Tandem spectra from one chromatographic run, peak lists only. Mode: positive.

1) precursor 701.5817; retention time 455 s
#m/z	相対強度
59.064	105
184.071	79
337.273	5
581.551	21
641.498	29
699.354	56
701.576	1000

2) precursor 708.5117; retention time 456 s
#m/z	相対強度
439.204	38
495.267	155
551.328	207
607.394	277
663.456	624
667.235	25
708.512	1000

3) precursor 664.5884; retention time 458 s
#m/z	相対強度
282.279	58
299.307	38
309.326	35
310.311	70
327.338	40
496.271	40
552.324	49
565.564	663
608.398	69
664.586	1000

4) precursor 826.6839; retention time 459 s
#m/z	相対強度
184.073	562
185.076	123
264.269	126
616.606	53
628.603	307
630.625	43
646.614	338
767.555	88
783.534	42
808.666	1000

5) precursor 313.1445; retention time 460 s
#m/z	相対強度
65.040	36
91.055	1000
109.108	24
121.029	25
149.023	932
205.090	343
313.147	507

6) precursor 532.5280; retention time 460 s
#m/z	相対強度
55.022	37
89.005	42
89.059	51
133.087	41
143.018	249
151.096	460
329.216	294
515.345	56
515.411	785
532.530	1000

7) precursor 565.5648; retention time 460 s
#m/z	相対強度
281.297	102
282.279	135
299.306	118
309.320	83
309.330	23
310.317	158
327.342	66
362.195	17
565.570	1000

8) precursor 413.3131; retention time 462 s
#m/z	相対強度
111.119	17
118.920	18
162.946	90
162.970	21
222.019	72
264.268	86
294.185	14
301.144	28
404.308	253
413.314	1000

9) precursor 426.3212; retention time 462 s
#m/z	相対強度
100.117	17
118.920	23
136.932	26
162.948	156
184.073	25
222.017	25
264.269	130
396.785	27
417.315	141
426.320	1000

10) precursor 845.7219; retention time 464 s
#m/z	相対強度
184.073	178
787.670	1000
845.723	188

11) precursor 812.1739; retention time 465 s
#m/z	相対強度
184.073	732
750.579	248
751.577	229
776.591	195
777.593	186
787.671	723
788.674	706
809.654	959
810.657	1000
812.162	724

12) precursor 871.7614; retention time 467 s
#m/z	相対強度
184.073	146
812.566	21
813.686	1000

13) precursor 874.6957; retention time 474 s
#m/z	相対強度
184.073	465
787.674	30
815.591	78
815.695	28
816.649	1000
836.663	22
844.653	29

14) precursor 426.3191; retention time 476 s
#m/z	相対強度
83.089	18
100.113	130
162.947	105
222.021	26
262.253	89
264.271	15
295.210	11
406.329	15
417.313	143
426.321	1000

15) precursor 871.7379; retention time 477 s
#m/z	相対強度
184.073	168
811.670	25
813.684	1000
871.734	163

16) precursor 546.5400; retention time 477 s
#m/z	相対強度
89.062	96
123.118	21
133.083	49
151.096	229
216.183	28
280.296	40
333.301	78
529.379	11
546.543	1000

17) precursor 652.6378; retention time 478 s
#m/z	相対強度
59.063	128
337.267	45
339.289	37
355.285	119
355.321	47
379.284	66
553.573	36
617.545	84
634.618	55
652.636	1000

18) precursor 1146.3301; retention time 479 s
#m/z	相対強度
281.051	23
355.074	148
371.101	137
429.087	103
445.121	93
503.115	25
776.607	33
835.657	25
1111.295	86
1146.328	1000

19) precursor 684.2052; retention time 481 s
#m/z	相対強度
207.034	28
221.083	39
266.998	15
281.051	24
295.101	14
341.018	181
355.071	106
400.986	19
429.090	227
684.202	1000

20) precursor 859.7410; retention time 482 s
#m/z	相対強度
184.073	182
801.686	1000
859.735	217

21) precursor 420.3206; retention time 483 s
#m/z	相対強度
127.085	35
149.020	48
162.948	181
222.021	83
288.187	45
313.009	75
325.037	142
403.147	36
411.311	288
420.318	1000

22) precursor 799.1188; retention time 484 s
#m/z	相対強度
252.266	21
264.268	304
282.276	27
600.609	139
618.618	468
619.618	36
636.628	56
780.671	1000
781.680	51

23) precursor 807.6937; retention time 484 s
#m/z	相対強度
184.072	54
185.076	13
618.618	10
624.567	21
624.624	65
748.485	15
748.560	30
748.613	182
805.110	11
807.692	1000

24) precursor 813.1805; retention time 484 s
#m/z	相対強度
184.073	1000
185.072	24
629.587	32
640.595	64
641.601	86
753.576	30
764.589	154
765.600	115
801.685	413
802.690	444

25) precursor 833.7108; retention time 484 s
#m/z	相対強度
184.074	138
640.591	16
650.522	27
650.579	26
671.666	48
764.600	25
774.525	43
774.577	48
823.667	17
833.703	1000

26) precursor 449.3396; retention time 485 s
#m/z	相対強度
59.063	585
350.339	92
419.807	107
420.317	79
449.340	1000

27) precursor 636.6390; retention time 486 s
#m/z	相対強度
264.265	273
282.271	117
337.272	160
339.287	171
537.534	408
554.456	189
601.513	277
618.619	896
619.529	156
636.633	1000

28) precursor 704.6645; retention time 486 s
#m/z	相対強度
59.062	112
184.073	338
185.076	40
369.349	30
370.357	25
563.535	25
628.594	20
646.608	26
702.456	21
704.664	1000

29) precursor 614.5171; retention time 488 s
#m/z	相対強度
83.087	18
100.113	242
281.020	28
295.025	25
313.280	22
341.305	45
579.390	20
579.500	20
579.522	36
614.516	1000

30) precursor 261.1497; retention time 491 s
#m/z	相対強度
88.113	73
98.976	1000
99.979	531
140.002	260
141.002	227
158.996	262
159.036	526
160.001	182
160.036	371
201.069	249

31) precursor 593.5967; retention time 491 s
#m/z	相対強度
225.114	57
251.260	8
309.323	118
310.311	344
327.337	85
418.322	26
427.329	80
575.560	12
575.597	47
593.601	1000

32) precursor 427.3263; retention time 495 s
#m/z	相対強度
100.110	24
118.922	15
136.936	23
162.946	155
222.020	52
264.269	123
308.211	17
406.337	17
418.323	241
427.330	1000

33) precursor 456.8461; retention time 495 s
#m/z	相対強度
162.948	95
222.025	141
264.273	55
376.400	39
418.324	284
418.821	48
426.821	125
427.326	1000
427.831	300
456.851	158

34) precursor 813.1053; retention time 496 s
#m/z	相対強度
184.074	89
264.269	292
282.279	38
602.619	30
614.631	129
632.639	411
650.650	59
794.687	1000
795.686	32
810.601	32

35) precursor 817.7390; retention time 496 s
#m/z	相対強度
125.000	33
184.073	1000
185.077	436
186.078	171
759.571	22
799.700	119
815.097	55

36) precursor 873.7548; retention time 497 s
#m/z	相対強度
184.073	160
815.701	1000
873.754	159

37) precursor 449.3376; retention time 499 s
#m/z	相対強度
59.063	647
366.175	57
410.331	257
419.301	30
419.342	174
419.830	30
428.326	61
449.338	1000

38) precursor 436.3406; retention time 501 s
#m/z	相対強度
113.133	41
149.023	672
167.033	221
251.138	54
279.153	107
309.235	60
353.210	80
391.281	940
419.305	61
436.338	1000

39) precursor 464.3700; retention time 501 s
#m/z	相対強度
74.097	599
84.082	68
162.941	57
278.281	99
341.022	192
413.806	392
431.091	123
434.332	506
447.107	94
464.376	1000

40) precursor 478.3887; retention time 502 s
#m/z	相対強度
88.077	166
88.113	1000
418.822	91
427.327	35
427.829	327
450.200	21
460.176	21
478.393	906

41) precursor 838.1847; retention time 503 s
#m/z	相対強度
614.631	28
654.615	681
655.622	94
778.608	1000
779.610	184
835.010	23
838.183	157

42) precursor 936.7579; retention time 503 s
#m/z	相対強度
184.074	61
851.697	37
878.699	1000
936.751	247

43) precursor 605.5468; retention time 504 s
#m/z	相対強度
236.236	32
250.253	33
252.269	83
253.272	65
264.269	1000
265.272	870
282.280	146
283.283	123
575.594	91
587.597	338

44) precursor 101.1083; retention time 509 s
#m/z	相対強度
54.045	18
55.057	135
56.060	240
58.070	16
59.064	187
60.050	22
83.086	16
84.090	274
101.110	1000

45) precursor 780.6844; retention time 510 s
#m/z	相対強度
100.112	55
146.984	24
184.076	30
475.331	25
575.504	33
597.486	163
721.482	254
745.626	102
763.664	26
780.681	1000

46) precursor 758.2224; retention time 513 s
#m/z	相対強度
184.073	408
281.048	161
282.280	43
341.019	65
355.071	46
415.037	65
429.092	86
503.104	133
741.508	61
758.222	1000

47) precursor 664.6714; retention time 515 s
#m/z	相対強度
496.267	113
552.325	67
565.570	200
628.617	61
629.533	500
646.555	96
646.643	612
647.552	88
647.683	115
664.667	1000

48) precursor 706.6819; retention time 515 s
#m/z	相対強度
59.064	101
385.347	256
407.313	43
409.332	45
411.345	59
433.333	41
607.626	91
630.624	63
689.572	55
706.682	1000

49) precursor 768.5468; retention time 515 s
#m/z	相対強度
184.073	315
310.312	568
361.276	330
627.530	285
627.557	175
650.646	92
651.647	334
668.652	147
669.658	1000
750.562	111

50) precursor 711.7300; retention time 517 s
#m/z	相対強度
88.113	124
264.272	58
606.618	137
620.628	205
624.635	402
630.619	73
638.646	85
648.632	130
658.622	45
711.728	1000

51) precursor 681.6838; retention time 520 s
#m/z	相対強度
250.254	132
264.267	120
369.348	58
552.325	64
600.602	86
608.398	82
618.618	1000
636.629	394
664.456	435
681.676	280

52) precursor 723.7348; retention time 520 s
#m/z	相対強度
88.113	223
250.254	36
264.267	37
369.354	87
370.355	105
606.617	81
618.617	375
624.630	532
636.628	141
723.733	1000

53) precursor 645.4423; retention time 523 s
#m/z	相対強度
59.066	10
133.085	7
262.242	12
262.254	47
263.258	9
369.359	8
401.225	11
460.279	15
583.603	12
645.444	1000

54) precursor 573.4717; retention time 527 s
#m/z	相対強度
59.063	1000
59.076	205
236.055	245
348.174	398
460.314	229
461.299	457

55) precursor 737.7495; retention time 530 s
#m/z	相対強度
88.113	382
264.268	161
282.279	22
602.626	17
614.624	65
632.635	773
638.646	26
650.644	313
737.748	1000

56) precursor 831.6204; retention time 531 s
#m/z	相対強度
184.073	806
185.076	147
490.324	46
514.357	110
515.358	170
673.619	103
690.640	61
753.592	76
770.581	54
771.598	1000

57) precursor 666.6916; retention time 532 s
#m/z	相対強度
59.064	635
161.134	143
369.340	258
369.355	1000
567.582	153
630.615	201
631.548	444
631.580	435
648.646	846
649.625	245

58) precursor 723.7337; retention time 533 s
#m/z	相対強度
74.097	121
264.270	90
282.278	17
608.574	21
614.621	45
618.632	27
632.632	487
650.649	186
706.504	22
723.735	1000

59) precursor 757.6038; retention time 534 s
#m/z	相対強度
184.074	197
282.279	149
361.275	137
656.646	44
672.623	824
675.619	36
695.618	67
722.504	39
740.517	167
757.612	1000

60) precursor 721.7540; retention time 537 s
#m/z	相対強度
88.113	328
266.284	28
370.357	19
397.277	16
580.535	18
616.634	61
622.651	84
634.647	438
686.622	20
721.755	1000

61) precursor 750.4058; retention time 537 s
#m/z	相対強度
693.340	28
709.379	1000
750.404	159

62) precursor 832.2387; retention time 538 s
#m/z	相対強度
184.075	35
221.085	40
281.052	61
341.016	24
355.072	204
415.032	24
429.090	39
503.102	31
577.133	18
832.241	1000

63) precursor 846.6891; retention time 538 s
#m/z	相対強度
184.072	147
661.611	15
758.569	16
759.574	137
786.605	12
787.573	6
788.611	28
828.733	8
829.687	10
846.697	1000

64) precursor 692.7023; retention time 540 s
#m/z	相対強度
59.064	93
292.118	53
347.176	150
348.185	113
403.238	103
404.242	149
460.304	96
593.592	38
674.669	100
692.699	1000

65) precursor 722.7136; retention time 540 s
#m/z	相対強度
59.063	95
423.348	21
425.363	23
607.561	22
622.654	15
623.652	81
635.651	23
646.649	32
704.696	19
722.713	1000

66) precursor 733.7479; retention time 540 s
#m/z	相対強度
88.112	76
184.076	97
266.287	86
616.611	42
616.642	148
634.650	1000
673.593	25
675.637	48
716.639	26
733.744	241

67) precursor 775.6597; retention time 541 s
#m/z	相対強度
59.063	51
184.074	214
445.205	219
505.208	45
658.653	86
674.642	86
676.675	39
715.456	1000
717.493	36
732.531	36

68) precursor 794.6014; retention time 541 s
#m/z	相対強度
184.074	121
446.986	19
611.495	12
653.559	24
674.643	8
699.276	29
707.526	21
735.494	21
735.536	13
794.600	1000

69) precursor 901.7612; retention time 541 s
#m/z	相対強度
59.061	19
184.073	25
602.515	18
786.598	24
814.633	63
814.662	39
841.658	18
842.609	43
866.718	37
901.756	1000

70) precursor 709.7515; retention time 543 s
#m/z	相対強度
88.113	242
264.268	223
410.373	47
604.636	44
622.649	298
628.633	82
646.651	1000
664.655	379
674.604	50
709.751	804

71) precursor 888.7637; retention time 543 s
#m/z	相対強度
571.471	79
577.516	67
589.477	79
590.487	78
591.490	102
597.488	93
601.523	93
853.726	727
871.727	64
888.758	1000

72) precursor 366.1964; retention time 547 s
#m/z	相対強度
84.081	40
88.079	21
88.113	252
201.046	161
223.112	68
265.150	21
279.093	1000
282.173	46
283.176	38
349.198	41

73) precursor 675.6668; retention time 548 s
#m/z	相対強度
360.353	304
640.628	1000
658.637	26
675.665	127

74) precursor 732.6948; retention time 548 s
#m/z	相対強度
74.098	22
88.113	105
184.073	75
337.243	12
547.328	11
645.610	13
696.584	60
697.620	14
714.610	13
732.692	1000

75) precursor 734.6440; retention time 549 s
#m/z	相対強度
184.075	132
303.223	21
369.353	299
495.438	22
671.570	26
671.595	20
696.583	20
698.594	20
716.634	55
734.647	1000

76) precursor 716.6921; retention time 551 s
#m/z	相対強度
59.063	258
575.507	6
600.507	8
609.267	7
714.286	5
714.417	24
716.696	1000

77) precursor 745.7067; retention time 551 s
#m/z	相対強度
70.066	7
88.077	215
88.113	183
184.074	7
604.536	6
646.581	5
743.341	11
745.713	1000

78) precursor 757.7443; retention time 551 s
#m/z	相対強度
55.058	18
83.087	56
100.113	669
337.242	26
338.245	21
697.590	81
755.323	15
757.745	1000

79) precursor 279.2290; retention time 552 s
#m/z	相対強度
98.976	1000
149.024	606
158.997	490
159.033	648
173.050	30
201.046	335
205.086	63
219.015	34
219.055	189
219.092	153

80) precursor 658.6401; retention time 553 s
#m/z	相対強度
360.352	154
640.630	1000
658.644	102

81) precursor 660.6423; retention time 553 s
#m/z	相対強度
252.268	30
264.268	280
280.295	43
282.276	41
292.302	419
310.313	72
360.357	35
361.355	59
630.656	58
642.635	1000

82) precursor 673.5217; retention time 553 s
#m/z	相対強度
358.336	123
638.617	1000
639.630	35
640.623	27
655.634	63
673.529	154

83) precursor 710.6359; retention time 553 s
#m/z	相対強度
369.353	266
409.332	46
411.347	139
437.362	118
551.503	44
577.517	42
605.548	24
647.569	27
692.642	28
710.637	1000

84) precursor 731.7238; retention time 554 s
#m/z	相対強度
74.098	199
184.074	277
185.088	29
264.270	59
614.610	26
671.588	34
696.463	28
713.614	21
713.653	32
731.725	1000

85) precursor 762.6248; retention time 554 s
#m/z	相対強度
184.074	274
463.378	745
465.395	1000
491.411	379
517.425	156
545.455	212
573.493	318
601.516	747
680.623	977
745.638	175

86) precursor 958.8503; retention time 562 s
#m/z	相対強度
88.113	179
605.550	37
613.479	110
623.499	70
647.505	1000
649.519	171
821.473	40
857.719	30
871.744	29
941.728	283

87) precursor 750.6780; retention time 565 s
#m/z	相対強度
88.113	586
451.379	189
477.395	189
479.409	128
493.427	131
505.425	135
521.458	69
549.488	1000
633.676	54
651.681	98

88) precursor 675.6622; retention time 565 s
#m/z	相対強度
360.354	134
640.630	1000
675.668	121

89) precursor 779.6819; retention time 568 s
#m/z	相対強度
59.063	57
221.049	41
222.052	25
473.328	35
474.334	102
726.618	48
743.458	33
744.623	465
762.650	43
779.679	1000

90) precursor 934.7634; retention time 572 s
#m/z	相対強度
88.113	14
589.484	14
599.507	20
623.504	186
625.519	45
647.509	12
874.573	13
899.738	12
917.722	59
934.764	1000

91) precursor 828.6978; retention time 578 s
#m/z	相対強度
264.269	43
507.443	62
530.532	54
531.448	32
533.454	37
573.483	63
599.502	40
810.768	279
811.679	51
828.703	1000

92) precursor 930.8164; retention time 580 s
#m/z	相対強度
88.113	179
100.113	81
635.497	78
819.538	67
845.667	139
848.681	1000
849.573	80
865.591	134
872.667	58
895.642	76

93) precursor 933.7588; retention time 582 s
#m/z	相対強度
59.063	228
848.682	1000
873.697	128
875.708	53
930.765	34

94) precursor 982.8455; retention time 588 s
#m/z	相対強度
88.114	27
100.114	12
824.678	24
824.703	14
845.554	10
897.690	49
900.711	360
924.714	65
965.720	23
982.831	1000

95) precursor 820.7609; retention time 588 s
#m/z	相対強度
520.444	573
521.452	878
522.460	1000
523.463	964
548.476	535
549.479	616
574.491	423
575.495	610
602.522	398
603.526	761

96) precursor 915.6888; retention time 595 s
#m/z	相対強度
88.076	29
88.113	113
601.517	79
602.522	150
603.535	506
604.539	1000
615.501	30
616.503	62
898.758	284

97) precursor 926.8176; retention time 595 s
#m/z	相対強度
74.098	11
83.087	12
100.113	147
577.518	7
622.488	9
645.484	8
646.490	17
923.762	8
923.851	12
926.804	1000

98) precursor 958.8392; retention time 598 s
#m/z	相対強度
88.112	30
599.508	42
875.706	53
876.714	1000
900.714	59
941.758	38

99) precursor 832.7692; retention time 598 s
#m/z	相対強度
533.456	272
535.471	1000
547.471	249
559.471	249
561.487	551
573.487	667
575.502	160
587.503	276
601.518	198
815.711	203

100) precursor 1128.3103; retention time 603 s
#m/z	相対強度
221.084	31
281.052	42
295.102	16
341.018	23
355.070	102
415.036	11
429.089	115
503.108	37
1111.278	30
1128.318	1000

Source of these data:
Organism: Homo sapiens
Sample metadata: method: reversed-phase LC-MS, positive mode, QTOF; clinical group: scleroderma, low risk of PAH; treatment: rest; material: plasma
Title: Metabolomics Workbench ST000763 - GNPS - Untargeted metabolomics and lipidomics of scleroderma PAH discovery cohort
